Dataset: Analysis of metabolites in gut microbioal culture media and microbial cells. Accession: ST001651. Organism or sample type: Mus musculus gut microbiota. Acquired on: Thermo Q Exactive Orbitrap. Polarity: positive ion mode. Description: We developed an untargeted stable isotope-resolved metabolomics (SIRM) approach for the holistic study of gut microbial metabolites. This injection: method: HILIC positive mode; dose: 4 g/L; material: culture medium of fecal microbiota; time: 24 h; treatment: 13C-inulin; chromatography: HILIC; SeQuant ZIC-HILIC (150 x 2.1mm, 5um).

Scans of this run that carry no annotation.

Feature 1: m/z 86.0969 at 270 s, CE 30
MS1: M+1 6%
86.0970 : 999; 84.0813 : 13; 70.0739 : 22; 69.0706 : 601; 58.0660 : 51; 57.0582 : 112; 56.0503 : 22

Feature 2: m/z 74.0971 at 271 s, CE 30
74.0971 : 999; 72.0815 : 718; 56.0504 : 19; 55.0551 : 62

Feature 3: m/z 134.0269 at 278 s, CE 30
132.1018 : 38; 88.1036 : 64; 88.0220 : 64; 87.1003 : 110; 86.0969 : 999; 69.0706 : 30

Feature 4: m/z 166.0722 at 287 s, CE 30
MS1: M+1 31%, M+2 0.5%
166.0722 : 999; 164.0648 : 14; 149.0457 : 21; 148.0417 : 17; 131.0492 : 13; 124.0505 : 14; 121.0841 : 37; 120.0809 : 426; 120.0115 : 55; 119.0630 : 124

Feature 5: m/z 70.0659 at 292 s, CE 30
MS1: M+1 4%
70.0659 : 999; 68.0503 : 15

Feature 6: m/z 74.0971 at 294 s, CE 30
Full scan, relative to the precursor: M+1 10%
74.0971 : 999; 72.0815 : 619; 55.0551 : 60

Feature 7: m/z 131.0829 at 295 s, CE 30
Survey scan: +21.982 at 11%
131.0829 : 64; 86.0969 : 999; 69.0706 : 22

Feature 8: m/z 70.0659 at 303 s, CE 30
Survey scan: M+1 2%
70.0658 : 999; 68.0502 : 16

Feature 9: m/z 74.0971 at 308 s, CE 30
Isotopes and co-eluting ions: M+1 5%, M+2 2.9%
74.0971 : 999; 72.0815 : 264; 57.0581 : 25; 57.0343 : 7; 56.0584 : 13; 56.0503 : 21; 55.0551 : 123; 55.0187 : 8

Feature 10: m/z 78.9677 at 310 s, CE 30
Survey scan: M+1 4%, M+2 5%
78.9677 : 999; 63.9444 : 649; 53.0395 : 19

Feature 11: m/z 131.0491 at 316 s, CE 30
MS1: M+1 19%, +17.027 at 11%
86.0969 : 999

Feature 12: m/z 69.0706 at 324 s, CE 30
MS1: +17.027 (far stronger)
69.0706 : 313; 67.0550 : 165; 65.0271 : 29; 60.3118 : 32; 55.0187 : 47; 54.0109 : 36; 53.9983 : 39; 53.2281 : 30; 53.0394 : 66; 53.0031 : 999

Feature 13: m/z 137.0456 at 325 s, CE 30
137.0457 : 94; 91.1136 : 999; 90.1103 : 439; 89.1070 : 101

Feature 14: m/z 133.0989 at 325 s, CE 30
87.1003 : 71; 86.0969 : 999

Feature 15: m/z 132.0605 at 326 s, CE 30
87.1003 : 61; 86.0969 : 999

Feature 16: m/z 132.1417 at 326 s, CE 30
87.1002 : 61; 86.0969 : 999

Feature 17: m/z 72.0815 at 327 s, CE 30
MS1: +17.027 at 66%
72.0815 : 999; 70.0658 : 77; 57.0582 : 52; 56.0584 : 11; 56.0503 : 9; 55.0551 : 265; 53.0395 : 8

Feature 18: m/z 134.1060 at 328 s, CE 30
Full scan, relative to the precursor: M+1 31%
132.1018 : 32; 88.1036 : 25; 87.1002 : 153; 86.0969 : 999

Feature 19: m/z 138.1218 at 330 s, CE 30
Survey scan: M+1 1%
138.1219 : 28; 91.1136 : 999; 90.1103 : 227; 89.1070 : 25

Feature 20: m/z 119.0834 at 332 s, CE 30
72.0815 : 131; 59.0738 : 999; 58.0660 : 564

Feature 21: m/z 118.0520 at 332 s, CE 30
72.0815 : 85; 59.0738 : 999; 58.0660 : 547

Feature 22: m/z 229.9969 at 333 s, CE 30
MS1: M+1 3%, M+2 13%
213.0864 : 33; 184.1079 : 31; 158.0962 : 37; 151.9832 : 999; 140.9495 : 117; 132.0113 : 29; 122.9392 : 122; 106.9622 : 164; 105.9782 : 31; 74.0243 : 567

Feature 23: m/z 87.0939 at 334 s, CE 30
71.0771 : 39; 70.0739 : 29; 69.0706 : 999; 59.0603 : 40; 58.0660 : 54; 57.0581 : 217; 53.8961 : 25; 53.0030 : 64

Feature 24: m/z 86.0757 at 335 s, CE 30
84.0813 : 21; 70.0739 : 39; 69.0706 : 999; 58.0659 : 45; 57.0582 : 184; 53.0031 : 38

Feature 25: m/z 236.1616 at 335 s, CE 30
119.0896 : 67; 118.0863 : 999

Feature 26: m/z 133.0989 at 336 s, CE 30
87.1003 : 75; 86.0969 : 999

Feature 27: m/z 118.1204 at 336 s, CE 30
72.0814 : 115; 59.0738 : 999; 58.0660 : 596

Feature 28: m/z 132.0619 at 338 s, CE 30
87.1002 : 68; 86.0969 : 999

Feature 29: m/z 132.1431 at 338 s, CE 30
87.1003 : 66; 86.0969 : 999

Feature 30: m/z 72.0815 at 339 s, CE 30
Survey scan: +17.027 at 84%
72.0814 : 999; 70.0658 : 70; 57.0581 : 77; 56.0584 : 19; 56.0503 : 14; 55.0551 : 392; 55.0187 : 10; 53.0394 : 13

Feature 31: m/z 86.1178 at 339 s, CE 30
70.0739 : 70; 69.0706 : 999; 58.0660 : 72; 57.0582 : 181; 56.0503 : 39; 53.0031 : 62

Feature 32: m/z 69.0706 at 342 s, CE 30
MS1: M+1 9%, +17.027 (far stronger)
69.0706 : 400; 67.0550 : 136; 55.0187 : 51; 54.0109 : 41; 53.9983 : 50; 53.0395 : 78; 53.0031 : 999

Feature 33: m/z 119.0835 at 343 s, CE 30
72.0814 : 111; 59.0738 : 999; 58.0660 : 612

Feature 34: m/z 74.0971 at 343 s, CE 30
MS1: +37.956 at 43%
74.0971 : 999; 72.0815 : 722; 57.0618 : 31; 57.0582 : 85; 56.0585 : 37; 56.0503 : 29; 55.0551 : 425

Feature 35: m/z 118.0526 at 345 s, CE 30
72.0815 : 138; 59.0738 : 999; 58.0660 : 639

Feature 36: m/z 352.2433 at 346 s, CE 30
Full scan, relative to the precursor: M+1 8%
235.1649 : 91; 132.1019 : 22; 119.0897 : 52; 118.0864 : 999

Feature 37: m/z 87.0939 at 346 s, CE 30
71.0773 : 100; 70.0740 : 67; 69.0706 : 999; 67.0550 : 22; 58.0660 : 86; 57.0582 : 209; 56.0503 : 43

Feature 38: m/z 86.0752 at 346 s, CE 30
70.0740 : 63; 69.0706 : 999; 58.0660 : 90; 57.0582 : 211; 56.0504 : 35

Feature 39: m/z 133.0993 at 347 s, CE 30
88.1036 : 74; 87.1003 : 78; 86.0969 : 999; 69.0706 : 60

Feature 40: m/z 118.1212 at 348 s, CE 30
72.0815 : 143; 59.0738 : 999; 58.0660 : 535

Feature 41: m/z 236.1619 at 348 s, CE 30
119.0896 : 62; 118.0863 : 999

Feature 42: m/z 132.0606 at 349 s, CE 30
87.1003 : 62; 86.0969 : 999; 69.0706 : 60

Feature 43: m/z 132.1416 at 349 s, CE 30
87.1003 : 60; 86.0970 : 999; 69.0706 : 61

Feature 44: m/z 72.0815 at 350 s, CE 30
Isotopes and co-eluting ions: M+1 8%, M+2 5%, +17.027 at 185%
72.0815 : 999; 70.0659 : 47; 57.0582 : 127; 56.0584 : 34; 56.0504 : 15; 55.0551 : 577; 53.0395 : 16

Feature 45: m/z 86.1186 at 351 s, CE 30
70.0740 : 73; 69.0706 : 999; 67.0550 : 20; 58.0660 : 87; 57.0582 : 211; 56.0504 : 54

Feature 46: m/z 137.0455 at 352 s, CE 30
91.1136 : 592; 90.1103 : 999; 89.1070 : 129; 88.1037 : 45; 74.0873 : 37; 73.0840 : 65

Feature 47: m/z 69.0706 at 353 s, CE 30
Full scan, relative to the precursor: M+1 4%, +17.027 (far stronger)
69.0706 : 584; 67.0550 : 154; 65.0394 : 30; 55.0187 : 40; 54.0109 : 71; 53.9983 : 41; 53.0395 : 108; 53.0031 : 999

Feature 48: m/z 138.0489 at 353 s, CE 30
136.1153 : 26; 91.1137 : 821; 90.1103 : 999; 89.1070 : 29; 74.0873 : 56; 73.0840 : 67

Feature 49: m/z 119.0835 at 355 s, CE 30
72.0815 : 265; 59.0738 : 999; 58.0660 : 570

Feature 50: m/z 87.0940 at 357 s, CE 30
71.0773 : 108; 70.0739 : 87; 69.0706 : 999; 58.0660 : 87; 57.0582 : 203; 56.0504 : 48

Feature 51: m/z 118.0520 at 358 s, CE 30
72.0815 : 431; 59.0738 : 999; 58.0660 : 603

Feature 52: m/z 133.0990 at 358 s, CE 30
88.1036 : 92; 87.1003 : 73; 86.0969 : 999; 69.0706 : 75

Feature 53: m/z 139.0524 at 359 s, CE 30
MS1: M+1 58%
139.0524 : 30; 137.1186 : 27; 137.0457 : 28; 123.0553 : 52; 91.1136 : 999; 90.1103 : 270; 74.0873 : 69; 73.0840 : 20

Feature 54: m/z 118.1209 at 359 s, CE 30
72.0815 : 531; 59.0738 : 999; 58.0660 : 646

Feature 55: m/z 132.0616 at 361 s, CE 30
87.1003 : 61; 86.0969 : 999; 69.0706 : 70

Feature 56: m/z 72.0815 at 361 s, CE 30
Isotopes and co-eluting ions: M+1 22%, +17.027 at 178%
72.0815 : 999; 70.0659 : 26; 57.0582 : 66; 56.0584 : 15; 56.0504 : 9; 55.0551 : 285; 53.0395 : 9

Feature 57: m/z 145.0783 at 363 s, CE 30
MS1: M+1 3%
145.0783 : 999; 128.0720 : 7; 100.1124 : 6; 100.0857 : 12; 100.0219 : 15; 87.0446 : 21; 84.0815 : 6; 74.0243 : 14; 72.0815 : 15; 60.0816 : 13

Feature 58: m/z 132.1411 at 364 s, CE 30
87.1003 : 65; 86.0969 : 999; 69.0706 : 68

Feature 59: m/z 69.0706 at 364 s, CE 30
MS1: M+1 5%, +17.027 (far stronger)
69.0706 : 675; 67.0550 : 218; 65.0394 : 26; 55.0187 : 61; 54.0109 : 79; 53.9983 : 29; 53.0395 : 135; 53.0031 : 999

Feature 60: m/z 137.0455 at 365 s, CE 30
91.1136 : 588; 90.1103 : 999; 89.1070 : 127; 88.1036 : 48; 74.0873 : 33; 73.0840 : 69

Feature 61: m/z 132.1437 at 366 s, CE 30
87.1002 : 62; 86.0969 : 999; 69.0706 : 71

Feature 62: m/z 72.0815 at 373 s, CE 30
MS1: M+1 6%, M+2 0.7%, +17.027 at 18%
72.0815 : 999; 70.0658 : 18; 57.0582 : 108; 56.0584 : 29; 56.0503 : 14; 55.0551 : 504; 53.0395 : 15

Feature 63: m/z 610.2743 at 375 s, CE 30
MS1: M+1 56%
374.1375 : 71; 288.1087 : 66; 287.1056 : 391; 260.1143 : 108; 259.1107 : 999; 252.1083 : 67; 193.0818 : 236; 175.0711 : 76; 146.0269 : 572; 86.0969 : 251

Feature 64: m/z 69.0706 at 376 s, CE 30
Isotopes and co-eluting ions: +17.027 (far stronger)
69.0706 : 404; 67.0550 : 132; 55.0186 : 36; 53.9983 : 27; 53.0395 : 56; 53.0031 : 999

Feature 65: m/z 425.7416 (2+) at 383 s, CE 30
297.0391 : 226; 257.1967 : 257; 244.1890 : 682; 212.0948 : 215; 182.0834 : 251; 131.1179 : 279; 116.0708 : 604; 112.0759 : 205; 86.0969 : 999; 70.0658 : 350

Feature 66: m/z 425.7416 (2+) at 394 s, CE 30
146.0633 : 737; 122.0998 : 491; 118.0864 : 566; 117.1039 : 480; 116.0708 : 920; 86.0970 : 999; 76.0949 : 360; 74.0792 : 609; 72.0815 : 479; 70.0659 : 442

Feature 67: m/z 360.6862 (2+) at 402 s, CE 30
317.2000 : 193; 170.0598 : 133; 147.0762 : 200; 146.0269 : 205; 129.1022 : 183; 116.0707 : 999; 110.0715 : 293; 86.0969 : 278; 72.0815 : 317; 70.0658 : 457

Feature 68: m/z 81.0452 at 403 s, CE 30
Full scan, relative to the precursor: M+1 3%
81.0453 : 999; 55.0381 : 9; 54.0347 : 305; 52.0191 : 19

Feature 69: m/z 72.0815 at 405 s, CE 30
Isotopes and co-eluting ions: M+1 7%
72.0815 : 671; 57.0582 : 200; 56.0585 : 56; 56.0504 : 29; 55.0551 : 999; 53.0395 : 29

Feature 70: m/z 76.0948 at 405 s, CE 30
76.0948 : 999; 74.0971 : 100; 74.0882 : 175; 60.0682 : 124; 59.0685 : 855; 58.0651 : 88; 57.0618 : 85

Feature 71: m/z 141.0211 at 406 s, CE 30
124.0586 : 69; 123.0553 : 999; 95.0607 : 66; 81.0453 : 146

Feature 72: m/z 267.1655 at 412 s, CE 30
267.1656 : 199; 162.1048 : 999; 161.1014 : 120; 133.1066 : 31; 120.0809 : 44; 119.0718 : 441; 118.0685 : 40; 104.1088 : 30; 102.0931 : 73; 87.0743 : 23

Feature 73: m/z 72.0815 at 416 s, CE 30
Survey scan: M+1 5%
72.0815 : 616; 57.0581 : 218; 56.0584 : 53; 56.0503 : 36; 55.0551 : 999; 53.0395 : 27

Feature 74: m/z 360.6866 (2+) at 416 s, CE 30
318.2033 : 160; 317.2000 : 736; 187.0898 : 258; 129.1022 : 274; 118.0864 : 396; 116.0708 : 999; 110.0715 : 195; 86.0969 : 167; 72.0815 : 221; 70.0659 : 396

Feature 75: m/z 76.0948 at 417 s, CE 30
76.0948 : 584; 74.0882 : 37; 60.0682 : 178; 59.0685 : 999; 58.0651 : 75; 57.0618 : 76; 57.0528 : 20

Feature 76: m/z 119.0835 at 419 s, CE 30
74.0882 : 34; 73.0848 : 58; 72.0815 : 999; 55.0551 : 78

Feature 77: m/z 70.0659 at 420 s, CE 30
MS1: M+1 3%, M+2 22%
70.0658 : 999; 68.0502 : 13; 57.0582 : 27; 55.0551 : 123; 53.0395 : 8

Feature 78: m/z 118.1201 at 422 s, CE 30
73.0848 : 49; 72.0815 : 999; 70.0659 : 24; 55.0551 : 78

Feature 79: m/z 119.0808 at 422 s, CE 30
74.0881 : 35; 73.0848 : 56; 72.0815 : 999; 55.0551 : 74

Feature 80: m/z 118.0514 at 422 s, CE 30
73.0848 : 51; 72.0815 : 999; 70.0659 : 32; 55.0551 : 72

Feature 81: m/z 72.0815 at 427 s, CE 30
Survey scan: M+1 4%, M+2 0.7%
72.0815 : 622; 70.0659 : 83; 57.0582 : 200; 56.0585 : 55; 56.0503 : 26; 55.0551 : 999; 53.0395 : 35

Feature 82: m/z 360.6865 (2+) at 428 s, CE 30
317.2001 : 199; 298.2223 : 94; 289.1578 : 80; 129.1022 : 266; 116.0708 : 999; 110.0715 : 269; 86.0970 : 108; 84.0813 : 117; 70.0659 : 452; 70.0295 : 86

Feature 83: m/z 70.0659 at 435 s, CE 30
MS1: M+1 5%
70.0658 : 999; 68.0502 : 13

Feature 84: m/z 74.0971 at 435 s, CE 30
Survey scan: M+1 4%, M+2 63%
74.0970 : 739; 72.0815 : 790; 58.0651 : 35; 57.0618 : 72; 57.0581 : 220; 56.0584 : 91; 56.0503 : 36; 55.0551 : 999; 53.0394 : 33

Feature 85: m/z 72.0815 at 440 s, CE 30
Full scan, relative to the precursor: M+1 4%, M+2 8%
72.0815 : 793; 70.0659 : 999; 57.0582 : 183; 56.0584 : 47; 56.0504 : 31; 55.0551 : 885; 53.0395 : 28

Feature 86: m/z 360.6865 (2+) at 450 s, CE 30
362.2204 : 531; 344.2099 : 206; 317.2000 : 151; 298.2224 : 999; 297.2191 : 238; 129.1022 : 150; 116.0707 : 404; 110.0715 : 123; 86.0969 : 97; 70.0658 : 222

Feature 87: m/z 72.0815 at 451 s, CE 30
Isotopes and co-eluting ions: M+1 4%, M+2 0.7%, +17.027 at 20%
72.0815 : 999; 70.0659 : 100; 57.0582 : 129; 56.0585 : 33; 56.0504 : 19; 55.0551 : 595; 53.0395 : 19

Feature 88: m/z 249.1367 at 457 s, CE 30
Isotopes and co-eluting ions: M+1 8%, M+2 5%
249.1367 : 84; 232.1104 : 32; 178.0636 : 32; 133.0147 : 121; 118.1331 : 36; 117.1298 : 695; 101.1068 : 50; 100.1035 : 999; 99.1002 : 40; 72.0815 : 559

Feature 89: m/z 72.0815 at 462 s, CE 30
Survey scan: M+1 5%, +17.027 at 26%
72.0815 : 999; 70.0659 : 68; 57.0582 : 73; 56.0585 : 20; 56.0503 : 11; 55.0551 : 360; 53.0395 : 11

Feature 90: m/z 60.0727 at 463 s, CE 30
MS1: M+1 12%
60.0727 : 999; 58.0660 : 429; 57.9881 : 12; 55.0098 : 20; 53.0031 : 25

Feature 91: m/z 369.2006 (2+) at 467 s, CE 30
224.0374 : 114; 156.0766 : 162; 146.0269 : 875; 129.1022 : 145; 116.0708 : 999; 110.0715 : 379; 86.0970 : 208; 84.0813 : 177; 84.0450 : 181; 70.0659 : 581

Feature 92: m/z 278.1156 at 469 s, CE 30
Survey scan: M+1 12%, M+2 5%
148.0335 : 664; 147.1118 : 63; 147.0302 : 50; 146.1085 : 999; 146.0269 : 115; 133.0147 : 277; 132.0113 : 267; 128.0981 : 191; 102.0286 : 60; 72.0815 : 58

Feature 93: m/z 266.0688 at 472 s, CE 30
222.0582 : 88; 148.0227 : 999; 147.0304 : 485; 146.0269 : 668; 132.0930 : 88; 130.0595 : 138; 129.0561 : 462; 122.0272 : 98; 119.0719 : 115; 100.0219 : 103

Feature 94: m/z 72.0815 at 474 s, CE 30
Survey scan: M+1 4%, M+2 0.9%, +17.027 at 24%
72.0815 : 999; 70.0659 : 142; 57.0582 : 79; 56.0585 : 20; 56.0503 : 12; 55.0551 : 369; 53.0395 : 11

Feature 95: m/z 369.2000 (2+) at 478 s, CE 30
577.3079 : 91; 302.6634 : 132; 288.6659 : 99; 251.1499 : 89; 129.1023 : 119; 116.0708 : 999; 110.0715 : 280; 101.0713 : 106; 84.0450 : 172; 70.0659 : 491

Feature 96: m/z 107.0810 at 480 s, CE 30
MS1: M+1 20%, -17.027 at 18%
61.0760 : 520; 60.0727 : 999; 59.0694 : 67; 58.0660 : 42

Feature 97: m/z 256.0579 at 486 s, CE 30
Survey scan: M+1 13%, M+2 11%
254.0879 : 97; 238.1182 : 140; 208.0826 : 178; 190.0721 : 138; 178.0721 : 177; 150.0493 : 999; 149.0460 : 94; 148.0425 : 228; 104.0442 : 795; 102.0375 : 225

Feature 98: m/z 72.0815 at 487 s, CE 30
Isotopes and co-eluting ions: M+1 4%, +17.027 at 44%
72.0815 : 999; 70.0658 : 165; 57.0581 : 63; 56.0584 : 16; 56.0503 : 11; 55.0551 : 267; 53.0395 : 6

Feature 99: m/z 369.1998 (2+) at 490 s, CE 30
302.6631 : 100; 288.6656 : 97; 156.0765 : 106; 129.1022 : 122; 116.0707 : 999; 110.0714 : 272; 101.0712 : 119; 86.0969 : 81; 84.0449 : 175; 70.0658 : 520

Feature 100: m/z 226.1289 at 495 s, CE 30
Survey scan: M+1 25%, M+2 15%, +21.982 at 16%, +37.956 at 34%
207.1149 : 102; 179.1200 : 188; 178.1166 : 95; 161.1095 : 344; 160.1062 : 192; 122.0997 : 151; 122.0271 : 202; 104.0337 : 275; 103.0303 : 124; 76.0948 : 999

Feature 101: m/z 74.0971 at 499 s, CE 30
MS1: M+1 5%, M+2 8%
74.0971 : 999; 72.0815 : 600; 57.0618 : 18; 57.0582 : 36; 56.0585 : 16; 56.0504 : 12; 55.0551 : 156

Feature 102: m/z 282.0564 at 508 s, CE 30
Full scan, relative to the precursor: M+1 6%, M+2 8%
193.0090 : 453; 161.0368 : 354; 150.0493 : 999; 148.0336 : 892; 133.0147 : 769; 117.0926 : 224; 116.0893 : 247; 104.0442 : 124; 102.0286 : 108; 87.0098 : 109

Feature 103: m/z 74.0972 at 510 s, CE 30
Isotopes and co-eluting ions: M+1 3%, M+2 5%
74.0971 : 999; 72.0815 : 455; 57.0582 : 17; 56.0504 : 15; 55.0551 : 75

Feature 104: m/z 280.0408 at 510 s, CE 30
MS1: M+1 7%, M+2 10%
150.0493 : 107; 148.0336 : 999; 133.0147 : 274; 116.0893 : 321; 115.0860 : 295; 114.0826 : 520; 102.0286 : 106; 73.0759 : 83; 72.0726 : 171; 70.0659 : 136

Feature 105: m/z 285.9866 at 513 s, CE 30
205.1185 : 58; 204.1154 : 157; 154.0965 : 95; 154.0722 : 162; 148.0061 : 216; 118.0960 : 712; 117.0926 : 999; 116.0893 : 153; 74.0792 : 273; 73.0759 : 409

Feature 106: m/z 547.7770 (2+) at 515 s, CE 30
451.2476 : 298; 253.1291 : 289; 245.0764 : 904; 229.0969 : 440; 217.0816 : 670; 177.0433 : 596; 166.0804 : 377; 116.0707 : 810; 110.0714 : 406; 86.0969 : 999

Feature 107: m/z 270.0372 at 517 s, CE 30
180.9985 : 247; 164.0284 : 999; 163.0251 : 111; 162.9880 : 153; 162.0218 : 435; 120.0115 : 206; 118.0233 : 133; 116.9828 : 311; 116.0166 : 109; 74.0066 : 290

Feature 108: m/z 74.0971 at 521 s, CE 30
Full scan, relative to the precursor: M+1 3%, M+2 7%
74.0971 : 999; 72.0815 : 477; 72.0726 : 88; 57.0582 : 12; 56.0504 : 22; 55.0551 : 50; 55.0187 : 20

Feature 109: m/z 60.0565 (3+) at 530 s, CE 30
60.0564 : 999; 58.0660 : 47; 57.9880 : 11

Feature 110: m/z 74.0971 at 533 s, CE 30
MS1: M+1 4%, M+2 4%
74.0971 : 999; 72.0815 : 769; 57.0344 : 106; 56.0504 : 207; 55.0551 : 44

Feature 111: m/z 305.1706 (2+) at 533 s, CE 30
269.1254 : 446; 220.1012 : 886; 184.0602 : 390; 176.0374 : 999; 158.0269 : 835; 152.9911 : 424; 150.0774 : 614; 146.0269 : 372; 130.0321 : 486; 116.0707 : 708

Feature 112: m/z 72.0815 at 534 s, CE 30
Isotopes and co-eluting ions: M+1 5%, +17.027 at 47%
72.0815 : 999; 70.0659 : 13; 57.0582 : 7; 55.0551 : 49

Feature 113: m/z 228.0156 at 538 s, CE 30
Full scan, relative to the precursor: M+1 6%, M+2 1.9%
180.0146 : 89; 162.0040 : 74; 138.9682 : 263; 136.9724 : 999; 120.9578 : 187; 120.0115 : 762; 118.9621 : 712; 102.9851 : 202; 90.9675 : 93; 74.0066 : 275

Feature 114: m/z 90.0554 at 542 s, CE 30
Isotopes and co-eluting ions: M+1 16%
90.0554 : 999; 73.0848 : 40; 73.0758 : 30; 72.0815 : 709; 65.9204 : 30

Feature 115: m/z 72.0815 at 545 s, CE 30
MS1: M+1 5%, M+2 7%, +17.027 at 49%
72.0814 : 999; 70.0658 : 19; 57.0581 : 12; 55.0551 : 69

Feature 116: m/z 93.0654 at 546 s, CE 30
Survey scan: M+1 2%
93.0655 : 995; 91.0587 : 116; 76.0948 : 269; 75.0632 : 999; 74.0792 : 799

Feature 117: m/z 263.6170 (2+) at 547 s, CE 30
218.1319 : 203; 216.9899 : 183; 178.0933 : 163; 146.0268 : 999; 132.0767 : 153; 130.0498 : 411; 102.0827 : 181; 100.0760 : 226; 84.0449 : 600; 72.0815 : 208

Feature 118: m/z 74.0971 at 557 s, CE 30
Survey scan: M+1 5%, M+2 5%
74.0971 : 999; 72.0815 : 675; 57.0537 : 25; 57.0344 : 17; 56.0504 : 162; 55.0551 : 58
